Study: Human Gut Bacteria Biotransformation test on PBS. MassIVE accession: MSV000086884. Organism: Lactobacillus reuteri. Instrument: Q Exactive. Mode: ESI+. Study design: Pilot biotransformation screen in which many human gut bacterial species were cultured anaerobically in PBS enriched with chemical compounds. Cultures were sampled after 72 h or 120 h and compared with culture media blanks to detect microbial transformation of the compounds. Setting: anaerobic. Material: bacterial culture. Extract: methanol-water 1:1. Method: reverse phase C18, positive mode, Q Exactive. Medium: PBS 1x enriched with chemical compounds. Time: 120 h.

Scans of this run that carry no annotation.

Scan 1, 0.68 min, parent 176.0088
peak,m/z,Int.
1,86.0038,27
2,97.9947,46
3,107.0001,449
4,116.0054,999
5,125.0107,95
6,134.9559,21
7,137.0018,75
8,146.0071,120
9,150.9514,25

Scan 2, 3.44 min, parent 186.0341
peak,m/z,Int.
1,115.1229,25
2,121.0077,106
3,139.0183,70
4,163.0183,999
5,181.0289,524

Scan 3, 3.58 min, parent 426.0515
peak,m/z,Int.
1,59.9706,26
2,70.0656,22
3,104.9146,26
4,194.9735,57
5,217.9900,57
6,222.9685,34
7,223.9768,256
8,237.9563,297
9,241.9869,76
10,246.9928,801
11,265.0041,85
12,314.9951,83
13,316.0043,48
14,334.0126,53
15,343.9980,999
16,385.0231,130
17,397.7189,30
18,403.0369,66

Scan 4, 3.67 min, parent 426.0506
peak,m/z,Int.
1,55.9348,23
2,194.9745,43
3,217.9908,41
4,221.9616,25
5,223.9770,203
6,237.9560,290
7,241.9872,122
8,246.9926,820
9,265.0035,76
10,314.9928,90
11,316.0028,49
12,334.0138,32
13,343.9980,999
14,362.0073,38
15,385.0234,144
16,387.2022,22
17,403.0347,66

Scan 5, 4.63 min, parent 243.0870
peak,m/z,Int.
1,107.9498,33
2,118.9431,47
3,136.9530,44
4,156.0546,32
5,172.0868,145
6,177.9559,125
7,178.9584,165
8,190.0971,43
9,200.0826,39
10,216.0778,92
11,243.0879,999

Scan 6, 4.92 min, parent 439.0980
peak,m/z,Int.
1,56.9670,40
2,70.0655,132
3,91.8909,52
4,277.0470,999
5,439.1006,365

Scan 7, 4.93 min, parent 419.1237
peak,m/z,Int.
1,255.0654,639
2,256.0688,571
3,257.0711,999

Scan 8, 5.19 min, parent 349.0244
peak,m/z,Int.
1,130.0412,39
2,145.0278,33
3,146.0363,358
4,147.0438,54
5,148.0517,151
6,158.0364,41
7,176.0470,104
8,177.0545,145
9,206.9738,65
10,220.9891,199
11,243.9576,30
12,250.9637,281
13,261.9922,47
14,268.9745,191
15,292.9745,258
16,307.9980,999
17,310.9839,156
18,326.0079,66

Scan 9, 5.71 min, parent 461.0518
peak,m/z,Int.
1,61.0660,34
2,155.9099,53
3,163.0391,155
4,182.0285,46
5,253.0145,648
6,299.0201,999
7,407.1475,47
8,461.0515,260

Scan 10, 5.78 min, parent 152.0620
peak,m/z,Int.
1,78.9991,29
2,88.0044,313
3,97.0097,96
4,100.0145,27
5,111.0203,42
6,115.9642,75
7,133.9747,52
8,138.9801,35
9,152.0622,999

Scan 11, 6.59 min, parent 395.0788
peak,m/z,Int.
1,51.0759,53
2,77.8934,65
3,96.9272,56
4,104.8521,61
5,119.0498,95
6,123.0440,999
7,147.0442,278
8,178.0075,212
9,231.0276,82
10,243.0287,829
11,245.0449,722
12,255.0292,193
13,273.0392,196
14,395.0760,143

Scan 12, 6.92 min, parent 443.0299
peak,m/z,Int.
1,109.9907,62
2,193.9130,80
3,204.1477,73
4,237.9561,65
5,257.0973,69
6,276.8448,69
7,301.1220,65
8,313.9869,100
9,323.9719,204
10,340.9743,118
11,341.9826,999
12,358.9858,312
13,359.9922,902
14,378.0036,824
15,402.0022,973
16,420.0148,742
17,441.1387,74
18,443.0326,91

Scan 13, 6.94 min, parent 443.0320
peak,m/z,Int.
1,157.8935,80
2,223.7455,67
3,237.2706,67
4,285.9925,105
5,311.1018,67
6,323.9738,229
7,340.9747,241
8,341.9827,999
9,358.9854,298
10,359.9934,966
11,378.0039,982
12,402.0025,998
13,420.0144,898
14,443.0308,90

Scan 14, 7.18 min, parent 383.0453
peak,m/z,Int.
1,198.0675,79
2,210.0677,141
3,241.9653,84
4,255.9818,88
5,258.0000,80
6,259.9773,83
7,281.9972,405
8,283.0053,360
9,283.9774,102
10,285.9933,156
11,297.9919,730
12,299.0003,260
13,300.0077,999
14,316.0031,118
15,324.0086,97
16,340.0032,711
17,342.0185,720
18,360.0301,167

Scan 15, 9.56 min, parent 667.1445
peak,m/z,Int.
1,68.9976,32
2,107.0493,999
3,139.0027,170
4,147.0443,193
5,217.0500,113
6,233.0804,87
7,243.0274,20
8,259.0610,83
9,327.0497,20
10,353.0301,44
11,395.0417,21

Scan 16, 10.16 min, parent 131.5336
peak,m/z,Int.
1,78.9991,49
2,88.0044,999
3,97.0097,386
4,111.0203,60
5,115.9642,276
6,116.9721,37

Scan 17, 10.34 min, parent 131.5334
peak,m/z,Int.
1,78.9991,50
2,87.0041,28
3,88.0044,999
4,97.0097,382
5,111.0203,61
6,115.9642,250
7,116.9720,40

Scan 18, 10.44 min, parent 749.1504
peak,m/z,Int.
1,76.9810,24
2,91.8868,36
3,107.0494,134
4,174.0804,30
5,237.0569,40
6,287.0551,999
7,297.0403,75
8,299.0552,714
9,300.0622,45
10,445.0918,44
11,456.8347,36

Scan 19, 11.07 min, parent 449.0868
peak,m/z,Int.
1,60.0066,25
2,74.0969,37
3,107.0492,999
4,301.0336,130
5,343.0450,818
6,449.0874,274

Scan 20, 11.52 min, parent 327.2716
peak,m/z,Int.
1,69.0704,45
2,77.0056,342
3,83.0862,25
4,85.1017,20
5,95.0160,999
6,95.0860,45
7,97.1019,37
8,109.0322,35
9,109.1015,23
10,118.0324,71
11,152.9178,27
12,224.0414,22
13,324.9940,23
14,327.2718,462

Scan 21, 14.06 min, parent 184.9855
peak,m/z,Int.
1,61.9283,57
2,98.9614,24
3,102.9544,193
4,114.9564,147
5,115.9642,90
6,116.9720,96
7,117.9798,169
8,120.9650,999
9,130.9605,30
10,132.9669,44
11,139.9881,28
12,143.9588,24
13,143.9810,485
14,161.9698,58

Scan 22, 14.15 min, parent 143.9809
peak,m/z,Int.
1,56.9653,157
2,61.0077,51
3,70.0130,484
4,71.0109,41
5,79.0181,999
6,80.0161,83
7,82.0226,44
8,88.0233,266
9,89.0212,28
10,91.0279,139
11,100.0333,31
12,120.9650,94

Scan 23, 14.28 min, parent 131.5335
peak,m/z,Int.
1,77.9990,47
2,78.9991,76
3,87.0042,114
4,88.0043,999
5,97.0096,190
6,99.0136,38
7,111.0203,64
8,113.9637,111
9,114.9656,30
10,115.9641,264
11,116.9721,34

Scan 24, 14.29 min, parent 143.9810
peak,m/z,Int.
1,56.9653,149
2,61.0077,31
3,70.0130,394
4,71.0109,40
5,79.0181,999
6,80.0161,75
7,82.0226,27
8,88.0233,276
9,89.0213,25
10,91.0279,111
11,100.0334,31
12,120.9649,55
13,121.0077,92
14,139.0183,69

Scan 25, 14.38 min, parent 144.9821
peak,m/z,Int.
1,60.9581,30
2,62.9295,162
3,72.0093,128
4,81.0145,367
5,85.9455,28
6,90.0197,129
7,100.1121,105
8,103.9557,271
9,121.9662,999
10,122.0194,70
11,126.9721,28
12,131.9615,20
13,140.9511,20
14,144.9823,100
